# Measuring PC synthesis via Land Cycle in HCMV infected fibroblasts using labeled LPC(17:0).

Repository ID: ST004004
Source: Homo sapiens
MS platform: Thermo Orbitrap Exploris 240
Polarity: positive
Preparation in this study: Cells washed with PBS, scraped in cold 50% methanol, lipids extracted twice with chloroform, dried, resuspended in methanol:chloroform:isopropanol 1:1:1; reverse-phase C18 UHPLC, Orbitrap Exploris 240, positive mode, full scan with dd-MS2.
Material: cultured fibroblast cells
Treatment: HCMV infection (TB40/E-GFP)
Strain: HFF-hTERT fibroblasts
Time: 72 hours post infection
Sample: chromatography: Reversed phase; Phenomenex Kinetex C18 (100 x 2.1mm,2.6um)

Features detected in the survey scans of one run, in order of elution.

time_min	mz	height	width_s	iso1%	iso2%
6.48	840.5740	8.1e4	7	-	-
6.50	914.5738	4.8e5	5	53	-
6.50	640.5872	4.4e5	6	49	-
6.50	678.5063	4.3e5	11	44	-
6.50	723.5406	3.5e5	7	42	-
6.50	1265.7702	2.2e5	5	79	33
6.50	506.4050	2.0e5	4	-	-
6.50	801.5518	1.9e5	3	49	-
6.50	869.6624	1.7e5	8	49	-
6.50	590.4991	1.3e5	5	-	-
6.50	240.2685	1.3e5	4	-	-
6.50	1260.8155	9.1e4	3	-	-
6.50	781.6106	7.8e4	14	-	-
6.50	757.4983	6.6e4	3	-	-
6.51	895.6050	7.1e5	4	45	17
6.51	900.5606	5.3e5	5	51	-
6.51	862.6237	5.2e5	4	58	49
6.51	884.6057	4.3e5	4	48	24
6.51	618.5501	3.9e5	5	39	-
6.51	371.3155	1.9e5	5	-	-
6.51	738.5638	1.5e5	9	43	-
6.51	755.5948	1.2e5	8	43	-
6.51	979.4806	1.1e5	4	61	-
6.51	923.5486	8.2e4	7	-	-
6.51	975.4701	6.6e4	3	-	-
6.53	974.6679	2.7e5	4	62	-
6.53	924.2683	2.6e5	4	87	83
6.53	985.4987	1.9e5	4	57	-
6.53	445.3676	1.4e5	5	-	-
6.53	911.5026	1.3e5	5	42	-
6.53	939.5361	7.6e4	4	-	-
6.53	706.5379	7.4e4	7	-	-
6.53	1002.4898	6.9e4	3	-	-
6.54	780.5740	6.2e5	4	49	-
6.54	763.5475	5.4e5	4	47	-
6.54	327.2893	3.8e5	6	22	-
6.54	463.3781	2.6e5	5	35	-
6.54	690.5066	2.3e5	12	45	-
6.54	520.4208	1.4e5	7	-	-
6.54	708.5384	1.2e5	5	-	-
